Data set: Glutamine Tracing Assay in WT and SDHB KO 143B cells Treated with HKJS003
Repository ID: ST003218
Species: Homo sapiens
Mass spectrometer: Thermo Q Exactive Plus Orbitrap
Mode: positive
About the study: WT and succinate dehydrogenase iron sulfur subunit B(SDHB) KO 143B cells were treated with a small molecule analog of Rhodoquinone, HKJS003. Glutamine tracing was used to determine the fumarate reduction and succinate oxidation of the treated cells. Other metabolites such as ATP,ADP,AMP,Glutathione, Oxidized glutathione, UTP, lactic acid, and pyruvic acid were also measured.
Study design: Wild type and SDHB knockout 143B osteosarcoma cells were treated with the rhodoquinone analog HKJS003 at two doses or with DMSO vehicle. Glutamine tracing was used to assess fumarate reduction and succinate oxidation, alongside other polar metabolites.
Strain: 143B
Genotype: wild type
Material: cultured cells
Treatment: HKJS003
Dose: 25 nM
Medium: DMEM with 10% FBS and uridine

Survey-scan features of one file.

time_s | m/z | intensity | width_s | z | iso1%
472 | 318.023 | 6.6e4 | 7 | - | -
472 | 190.050 | 5.3e4 | 127 | - | -
472 | 199.057 | 5.2e4 | 16 | - | -
472 | 219.027 | 5.1e4 | 9 | - | -
472 | 253.013 | 5.1e4 | 7 | - | -
472 | 760.221 | 4.8e4 | 62 | - | -
472 | 212.212 | 4.6e4 | 20 | - | -
472 | 475.321 | 4.6e4 | 14 | - | -
473 | 219.134 | 1.8e5 | 9 | - | -
473 | 351.069 | 1.6e5 | 9 | - | -
473 | 309.129 | 1.3e5 | 10 | - | -
473 | 140.986 | 1.1e5 | 22 | - | -
473 | 375.199 | 7.8e4 | 6 | - | -
473 | 93.045 | 5.4e4 | 7 | - | -
473 | 120.091 | 5.0e4 | 7 | - | -
473 | 97.065 | 4.5e4 | 32 | - | -
473 | 104.037 | 4.1e4 | 13 | - | -
473 | 117.068 | 3.8e4 | 35 | - | -
473 | 141.066 | 3.8e4 | 38 | - | -
473 | 182.118 | 3.2e4 | 27 | - | -
475 | 178.059 | 3.4e5 | 10 | - | -
475 | 540.179 | 1.4e5 | 7 | - | -
475 | 74.099 | 1.2e5 | 17 | - | -
475 | 151.035 | 1.1e5 | 33 | - | -
475 | 185.165 | 1.0e5 | 23 | - | -
475 | 575.127 | 7.1e4 | 6 | - | -
475 | 157.074 | 7.1e4 | 11 | - | -
475 | 126.128 | 6.8e4 | 12 | - | -
475 | 142.134 | 6.5e4 | 14 | - | -
476 | 399.138 | 2.2e5 | 10 | - | -
476 | 136.048 | 1.4e5 | 11 | - | -
476 | 89.108 | 7.4e4 | 20 | - | -
476 | 164.092 | 7.3e4 | 11 | - | -
477 | 156.991 | 2.1e5 | 29 | - | -
477 | 114.055 | 8.1e4 | 11 | - | -
477 | 338.051 | 6.7e4 | 6 | - | -
479 | 105.111 | 2.4e5 | 7 | - | -
479 | 656.241 | 1.8e5 | 6 | - | -
479 | 125.038 | 1.6e5 | 30 | - | -
479 | 468.167 | 1.5e5 | 6 | - | -
479 | 124.042 | 1.4e5 | 30 | - | -
479 | 165.051 | 1.3e5 | 20 | - | -
479 | 416.374 | 1.2e5 | 32 | - | -
479 | 302.074 | 1.1e5 | 6 | - | -
479 | 95.086 | 9.2e4 | 39 | - | -
479 | 124.044 | 8.4e4 | 9 | - | -
479 | 70.023 | 8.1e4 | 9 | - | -
480 | 321.106 | 1.1e5 | 7 | - | -
480 | 284.080 | 9.9e4 | 9 | - | -
482 | 408.637 | 2.7e5 | 9 | 2 | 29
482 | 258.072 | 2.5e5 | 19 | - | -
482 | 258.245 | 2.0e5 | 9 | - | -
482 | 71.073 | 1.6e5 | 9 | - | -
482 | 131.082 | 1.3e5 | 10 | - | -
483 | 537.697 | 2.8e5 | 7 | - | -
483 | 748.283 | 2.6e5 | 9 | - | -
483 | 534.187 | 1.8e5 | 9 | - | -
483 | 405.635 | 1.4e5 | 11 | - | -
483 | 183.149 | 1.1e5 | 24 | - | -
483 | 91.055 | 1.0e5 | 11 | - | -
485 | 772.316 | 1.8e5 | 6 | - | -
485 | 545.181 | 1.5e5 | 10 | - | -
485 | 89.071 | 1.3e5 | 17 | - | -
485 | 485.679 | 1.2e5 | 6 | - | -
486 | 662.210 | 3.4e5 | 6 | - | -
486 | 433.160 | 2.4e5 | 9 | - | -
486 | 142.086 | 1.7e5 | 10 | - | -
486 | 86.095 | 1.5e5 | 7 | - | -
486 | 98.985 | 1.3e5 | 9 | - | -
486 | 132.092 | 1.3e5 | 13 | - | -
487 | 469.198 | 3.2e5 | 17 | - | -
487 | 316.140 | 3.1e5 | 14 | - | -
487 | 455.154 | 1.9e5 | 7 | - | -
487 | 87.092 | 1.1e5 | 17 | - | -
489 | 427.088 | 2.8e5 | 6 | - | -
489 | 363.086 | 2.3e5 | 24 | - | -
489 | 258.136 | 2.2e5 | 13 | - | -
489 | 258.076 | 1.6e5 | 16 | - | -
489 | 203.223 | 1.4e5 | 60 | - | -
489 | 343.165 | 1.0e5 | 16 | - | -
489 | 131.118 | 9.9e4 | 36 | - | -
490 | 348.070 | 3.3e5 | 17 | - | -
490 | 108.012 | 1.8e5 | 8 | - | -
490 | 445.163 | 1.6e5 | 13 | - | -
492 | 154.099 | 2.7e5 | 11 | - | -
492 | 112.112 | 2.4e5 | 64 | - | -
492 | 142.123 | 1.6e5 | 23 | - | -
494 | 666.120 | 3.4e5 | 13 | - | -
494 | 529.132 | 3.2e5 | 10 | - | -
494 | 152.087 | 2.9e5 | 16 | - | -
494 | 152.093 | 2.8e5 | 18 | - | -
494 | 426.099 | 2.8e5 | 7 | - | -
494 | 156.073 | 2.0e5 | 7 | - | -
496 | 87.049 | 3.3e5 | 16 | - | -
496 | 229.118 | 2.0e5 | 17 | - | -
496 | 151.036 | 1.4e5 | 26 | - | -
496 | 100.030 | 1.1e5 | 11 | - | -
497 | 90.063 | 3.2e5 | 13 | - | -
497 | 101.071 | 3.2e5 | 16 | - | -
497 | 112.071 | 2.4e5 | 10 | - | -
497 | 148.004 | 2.2e5 | 20 | - | -
497 | 454.152 | 1.9e5 | 17 | - | -
497 | 73.790 | 1.9e5 | 8 | - | -
497 | 301.071 | 1.6e5 | 8 | - | -
499 | 217.083 | 3.4e5 | 21 | - | -
499 | 332.562 | 2.3e5 | 14 | - | -
499 | 89.060 | 2.3e5 | 10 | - | -
499 | 106.082 | 2.2e5 | 11 | - | -
499 | 323.066 | 2.0e5 | 18 | - | -
499 | 79.042 | 1.1e5 | 44 | - | -
500 | 154.117 | 2.9e5 | 10 | - | -
500 | 365.175 | 2.7e5 | 18 | - | -
500 | 89.060 | 2.6e5 | 7 | - | -
500 | 91.060 | 2.2e5 | 13 | - | -
500 | 98.072 | 2.1e5 | 34 | - | -
500 | 154.122 | 1.6e5 | 16 | - | -
502 | 686.098 | 3.1e5 | 13 | 1 | 24
502 | 251.033 | 2.2e5 | 10 | - | -
502 | 482.217 | 1.7e5 | 7 | - | -
503 | 169.058 | 1.8e5 | 21 | - | -
503 | 130.087 | 1.5e5 | 26 | - | -
504 | 329.149 | 3.1e5 | 11 | - | -
504 | 169.986 | 2.5e5 | 21 | - | -
504 | 232.065 | 2.4e5 | 16 | - | -
504 | 177.078 | 1.6e5 | 9 | - | -
504 | 406.132 | 1.4e5 | 11 | - | -
504 | 107.061 | 9.7e4 | 11 | - | -
506 | 244.166 | 3.1e5 | 37 | - | -
506 | 217.070 | 2.9e5 | 9 | - | -
506 | 191.068 | 1.7e5 | 10 | - | -
506 | 218.067 | 1.6e5 | 9 | - | -
506 | 91.030 | 1.1e5 | 26 | - | -
506 | 193.081 | 1.0e5 | 9 | - | -
506 | 165.068 | 8.3e4 | 9 | - | -
507 | 272.172 | 2.6e5 | 44 | - | -
507 | 212.053 | 2.3e5 | 9 | - | -
507 | 178.059 | 2.1e5 | 9 | - | -
507 | 351.119 | 1.7e5 | 9 | - | -
507 | 178.074 | 1.2e5 | 13 | - | -
507 | 240.146 | 9.8e4 | 7 | - | -
507 | 126.128 | 7.3e4 | 16 | - | -
507 | 239.052 | 7.3e4 | 6 | - | -
509 | 110.060 | 1.4e5 | 17 | - | -
509 | 91.071 | 9.5e4 | 24 | - | -
509 | 214.025 | 8.7e4 | 7 | - | -
509 | 241.143 | 6.4e4 | 7 | - | -
509 | 91.053 | 6.4e4 | 14 | - | -
509 | 184.170 | 5.9e4 | 14 | - | -
510 | 74.099 | 1.3e5 | 13 | - | -
510 | 352.054 | 1.3e5 | 9 | - | -
510 | 94.046 | 7.8e4 | 9 | - | -
510 | 298.957 | 6.1e4 | 10 | - | -
510 | 143.082 | 6.0e4 | 14 | - | -
512 | 246.181 | 2.4e5 | 14 | - | -
512 | 199.015 | 1.2e5 | 11 | - | -
512 | 117.066 | 1.0e5 | 16 | - | -
512 | 358.069 | 8.4e4 | 11 | - | -
512 | 89.108 | 7.9e4 | 20 | - | -
512 | 156.981 | 5.6e4 | 11 | - | -
512 | 156.102 | 4.9e4 | 6 | - | -
513 | 150.067 | 2.6e5 | 6 | - | -
513 | 357.072 | 1.8e5 | 11 | - | -
513 | 74.095 | 1.3e5 | 7 | - | -
513 | 72.045 | 9.5e4 | 14 | - | -
513 | 665.152 | 9.0e4 | 11 | - | -
513 | 192.138 | 8.8e4 | 6 | - | -
513 | 541.161 | 8.4e4 | 11 | - | -
513 | 204.134 | 8.0e4 | 10 | - | -
513 | 141.051 | 7.2e4 | 7 | - | -
513 | 241.180 | 6.9e4 | 10 | - | -
513 | 284.197 | 6.9e4 | 16 | - | -
513 | 108.081 | 4.9e4 | 10 | - | -
513 | 277.200 | 4.6e4 | 13 | - | -
513 | 120.045 | 4.1e4 | 7 | - | -
514 | 87.049 | 3.3e5 | 6 | - | -
514 | 146.980 | 2.6e5 | 24 | - | -
514 | 74.095 | 1.8e5 | 20 | - | -
514 | 664.155 | 9.2e4 | 11 | - | -
514 | 428.276 | 8.9e4 | 16 | - | -
514 | 119.084 | 6.2e4 | 13 | - | -
514 | 386.069 | 6.0e4 | 10 | - | -
514 | 81.070 | 5.8e4 | 9 | - | -
514 | 131.082 | 5.5e4 | 11 | - | -
514 | 169.134 | 4.7e4 | 9 | - | -
516 | 133.053 | 3.1e5 | 9 | - | -
516 | 334.079 | 2.7e5 | 16 | - | -
516 | 155.081 | 2.1e5 | 10 | - | -
516 | 337.084 | 2.0e5 | 14 | - | -
516 | 643.171 | 1.9e5 | 10 | - | -
516 | 642.176 | 1.4e5 | 11 | - | -
516 | 108.084 | 1.3e5 | 9 | - | -
516 | 659.138 | 1.0e5 | 10 | - | -
516 | 525.194 | 9.9e4 | 14 | - | -
516 | 183.149 | 9.2e4 | 20 | - | -
516 | 140.082 | 9.1e4 | 20 | - | -
516 | 388.342 | 7.6e4 | 19 | - | -
516 | 166.065 | 7.5e4 | 14 | - | -
516 | 139.050 | 7.3e4 | 16 | - | -
516 | 163.133 | 7.1e4 | 13 | - | -
517 | 621.190 | 3.2e5 | 7 | 1 | 32
517 | 162.022 | 2.7e5 | 13 | - | -
517 | 87.045 | 2.6e5 | 13 | - | -
517 | 620.192 | 2.5e5 | 9 | - | -
517 | 100.022 | 2.2e5 | 10 | - | -
517 | 101.060 | 2.2e5 | 11 | - | -
517 | 233.059 | 2.2e5 | 10 | - | -
517 | 615.175 | 2.2e5 | 10 | 1 | 59
517 | 637.158 | 1.6e5 | 11 | - | -
517 | 519.179 | 1.6e5 | 11 | 1 | 41
517 | 348.044 | 1.5e5 | 11 | - | -
517 | 238.076 | 1.3e5 | 13 | - | -
517 | 76.022 | 1.2e5 | 10 | - | -
517 | 524.196 | 1.1e5 | 7 | - | -
517 | 626.205 | 1.0e5 | 9 | - | -
517 | 353.061 | 1.0e5 | 10 | - | -
517 | 105.045 | 9.3e4 | 27 | - | -
517 | 87.094 | 8.1e4 | 19 | - | -
517 | 164.107 | 8.0e4 | 11 | - | -
517 | 168.123 | 6.2e4 | 13 | - | -
517 | 172.097 | 6.1e4 | 11 | - | -
517 | 350.053 | 6.1e4 | 11 | - | -
517 | 417.377 | 5.6e4 | 9 | - | -
517 | 77.022 | 5.2e4 | 9 | - | -
519 | 347.044 | 1.9e5 | 14 | - | -
519 | 107.047 | 1.3e5 | 9 | - | -
519 | 239.073 | 1.1e5 | 10 | - | -
519 | 131.118 | 9.2e4 | 27 | - | -
519 | 338.082 | 8.7e4 | 9 | - | -
519 | 148.097 | 7.8e4 | 13 | - | -
519 | 109.102 | 7.6e4 | 16 | - | -
519 | 76.020 | 7.2e4 | 10 | - | -
519 | 181.122 | 6.7e4 | 14 | - | -
520 | 352.062 | 3.3e5 | 14 | - | -
520 | 523.147 | 1.0e5 | 9 | - | -
520 | 76.021 | 8.1e4 | 13 | - | -
520 | 158.118 | 7.7e4 | 21 | - | -
520 | 251.201 | 6.2e4 | 16 | - | -
521 | 76.040 | 2.9e5 | 13 | - | -
521 | 103.059 | 2.4e5 | 14 | - | -
521 | 137.071 | 1.9e5 | 6 | - | -
521 | 316.109 | 1.7e5 | 11 | - | -
521 | 129.085 | 1.6e5 | 11 | - | -
521 | 231.055 | 1.4e5 | 7 | - | -
521 | 190.108 | 9.2e4 | 17 | - | -
521 | 323.097 | 8.9e4 | 7 | - | -
521 | 199.133 | 7.2e4 | 14 | - | -
521 | 363.189 | 6.9e4 | 14 | - | -
521 | 482.130 | 6.6e4 | 9 | - | -
523 | 198.053 | 3.4e5 | 10 | - | -
523 | 175.084 | 2.5e5 | 11 | - | -
523 | 105.065 | 1.8e5 | 13 | - | -
523 | 333.177 | 1.7e5 | 10 | - | -
523 | 198.038 | 1.5e5 | 11 | - | -
523 | 328.114 | 1.3e5 | 10 | - | -
523 | 82.052 | 1.3e5 | 13 | - | -
523 | 93.045 | 1.2e5 | 31 | - | -
523 | 239.149 | 1.2e5 | 20 | - | -
523 | 88.040 | 1.2e5 | 11 | - | -
523 | 175.059 | 9.9e4 | 14 | - | -
523 | 158.081 | 9.2e4 | 17 | - | -
523 | 168.139 | 7.3e4 | 14 | - | -
523 | 101.116 | 7.2e4 | 20 | - | -
523 | 333.300 | 7.1e4 | 11 | - | -
523 | 362.064 | 6.7e4 | 7 | - | -
524 | 340.028 | 2.5e5 | 6 | - | -
524 | 198.085 | 1.5e5 | 14 | - | -
524 | 232.051 | 1.1e5 | 9 | - | -
524 | 120.081 | 1.1e5 | 18 | - | -
524 | 171.138 | 1.0e5 | 14 | - | -
524 | 260.027 | 9.4e4 | 7 | - | -
524 | 377.229 | 7.4e4 | 17 | - | -
526 | 250.093 | 3.4e5 | 13 | - | -
526 | 284.033 | 3.0e5 | 20 | - | -
526 | 403.133 | 2.1e5 | 11 | - | -
526 | 519.154 | 1.8e5 | 6 | - | -
526 | 518.156 | 1.7e5 | 11 | - | -
526 | 298.097 | 1.5e5 | 11 | - | -
526 | 491.157 | 1.4e5 | 11 | - | -
526 | 122.085 | 9.3e4 | 26 | - | -
527 | 399.130 | 3.3e5 | 9 | - | -
527 | 104.056 | 2.5e5 | 13 | - | -
527 | 443.093 | 1.2e5 | 6 | - | -
527 | 164.120 | 1.0e5 | 20 | - | -
527 | 115.087 | 9.9e4 | 21 | - | -
527 | 119.085 | 6.6e4 | 24 | - | -
529 | 339.108 | 3.1e5 | 11 | - | -
529 | 263.050 | 1.8e5 | 14 | - | -
529 | 98.061 | 9.8e4 | 14 | - | -
529 | 443.135 | 9.3e4 | 14 | - | -
529 | 91.054 | 7.7e4 | 23 | - | -
530 | 417.143 | 1.0e5 | 14 | - | -
530 | 120.102 | 9.7e4 | 37 | - | -
530 | 145.134 | 8.5e4 | 30 | - | -
531 | 286.591 | 2.9e5 | 14 | - | -
531 | 140.011 | 2.8e5 | 17 | - | -
531 | 297.589 | 2.5e5 | 11 | - | -
531 | 395.598 | 1.7e5 | 9 | - | -
531 | 91.784 | 1.7e5 | 14 | - | -
531 | 156.042 | 1.6e5 | 13 | - | -
531 | 104.105 | 9.3e4 | 13 | - | -
531 | 172.097 | 7.8e4 | 11 | - | -
533 | 592.162 | 2.2e5 | 11 | - | -
533 | 469.657 | 2.1e5 | 10 | - | -
533 | 87.100 | 9.7e4 | 11 | - | -
533 | 379.120 | 6.4e4 | 7 | - | -
534 | 184.154 | 3.3e5 | 17 | - | -
534 | 480.655 | 2.4e5 | 10 | - | -
534 | 733.271 | 1.9e5 | 9 | - | -
534 | 561.193 | 1.9e5 | 9 | - | -
534 | 304.187 | 1.7e5 | 7 | - | -
534 | 138.058 | 1.0e5 | 7 | - | -
534 | 467.064 | 8.9e4 | 17 | - | -
536 | 400.113 | 1.4e5 | 11 | - | -
536 | 390.103 | 1.3e5 | 9 | - | -
536 | 307.576 | 1.1e5 | 9 | - | -
536 | 491.645 | 6.6e4 | 10 | - | -
537 | 367.159 | 3.3e5 | 10 | - | -
537 | 449.088 | 2.9e5 | 14 | - | -
537 | 308.579 | 1.7e5 | 11 | - | -
537 | 134.045 | 1.2e5 | 26 | - | -
537 | 429.103 | 9.5e4 | 14 | - | -
537 | 411.103 | 9.4e4 | 13 | - | -
537 | 336.140 | 9.2e4 | 11 | - | -
537 | 218.150 | 8.8e4 | 11 | - | -
539 | 262.129 | 2.3e5 | 160 | - | -
539 | 265.080 | 2.2e5 | 13 | - | -
539 | 297.581 | 1.1e5 | 9 | - | -
540 | 283.999 | 6.3e4 | 24 | - | -
540 | 578.175 | 6.2e4 | 7 | - | -
541 | 228.037 | 1.6e5 | 10 | - | -
541 | 107.079 | 6.6e4 | 30 | - | -
543 | 417.091 | 1.4e5 | 9 | - | -
543 | 115.070 | 4.8e4 | 33 | - | -
544 | 428.037 | 3.0e5 | 14 | 1 | 22
544 | 139.052 | 2.5e5 | 6 | - | -
544 | 122.085 | 8.2e4 | 90 | - | -
544 | 212.212 | 7.1e4 | 9 | - | -
544 | 794.160 | 5.5e4 | 11 | - | -
544 | 431.027 | 5.1e4 | 6 | - | -
544 | 216.159 | 3.9e4 | 19 | - | -
546 | 141.114 | 1.0e5 | 431 | - | -
546 | 147.076 | 9.1e4 | 20 | - | -
546 | 97.041 | 6.6e4 | 33 | - | -
546 | 156.080 | 4.8e4 | 11 | - | -
546 | 114.055 | 4.0e4 | 22 | - | -
547 | 791.155 | 2.6e5 | 13 | 1 | 72
547 | 234.025 | 1.7e5 | 12 | - | -
547 | 216.014 | 1.6e5 | 13 | - | -
547 | 819.125 | 1.3e5 | 7 | 1 | 53
547 | 616.045 | 1.1e5 | 7 | - | -
547 | 813.136 | 1.0e5 | 17 | 1 | 78
547 | 423.079 | 9.9e4 | 10 | - | -
547 | 316.056 | 8.4e4 | 10 | - | -
547 | 560.471 | 5.2e4 | 110 | - | -
547 | 209.033 | 4.7e4 | 26 | - | -
547 | 183.169 | 3.5e4 | 13 | - | -
549 | 625.115 | 2.4e5 | 13 | - | -
549 | 132.077 | 2.2e5 | 10 | - | -
549 | 626.113 | 2.1e5 | 12 | 1 | 28
549 | 145.063 | 2.0e5 | 13 | - | -
549 | 98.985 | 1.8e5 | 10 | - | -
549 | 289.144 | 1.6e5 | 17 | - | -
549 | 126.055 | 1.4e5 | 13 | - | -
549 | 251.127 | 1.1e5 | 13 | - | -
549 | 169.063 | 1.1e5 | 9 | - | -
549 | 250.130 | 1.1e5 | 13 | - | -
549 | 213.040 | 1.0e5 | 9 | - | -
549 | 97.029 | 8.9e4 | 13 | - | -
549 | 290.020 | 8.5e4 | 10 | - | -
549 | 588.076 | 7.3e4 | 12 | - | -
549 | 87.094 | 6.4e4 | 69 | - | -
549 | 312.098 | 6.2e4 | 22 | - | -
549 | 112.051 | 6.1e4 | 23 | - | -
549 | 257.153 | 4.9e4 | 22 | - | -
549 | 436.342 | 4.9e4 | 17 | - | -
549 | 87.056 | 4.3e4 | 19 | - | -
549 | 120.091 | 4.1e4 | 38 | - | -
549 | 246.110 | 4.0e4 | 7 | - | -
549 | 310.087 | 3.8e4 | 12 | - | -
549 | 388.181 | 3.7e4 | 9 | - | -
549 | 167.082 | 3.5e4 | 17 | - | -
549 | 165.102 | 2.9e4 | 7 | - | -
550 | 631.070 | 2.8e5 | 14 | - | -
550 | 245.113 | 2.5e5 | 16 | 1 | 20
550 | 168.066 | 2.1e5 | 13 | - | -
550 | 325.056 | 1.3e5 | 12 | - | -
550 | 340.028 | 1.3e5 | 17 | - | -
550 | 809.011 | 7.8e4 | 7 | - | -
550 | 127.052 | 7.8e4 | 9 | - | -
550 | 387.153 | 7.1e4 | 10 | - | -
550 | 256.144 | 7.1e4 | 12 | - | -
550 | 616.152 | 6.7e4 | 9 | - | -
550 | 222.116 | 6.6e4 | 20 | - | -
550 | 633.074 | 5.6e4 | 13 | - | -
550 | 450.067 | 5.4e4 | 13 | - | -
550 | 133.105 | 5.0e4 | 106 | - | -
550 | 127.039 | 4.6e4 | 10 | - | -
550 | 255.147 | 4.5e4 | 7 | - | -
550 | 213.094 | 4.0e4 | 25 | - | -
550 | 172.112 | 3.7e4 | 9 | - | -
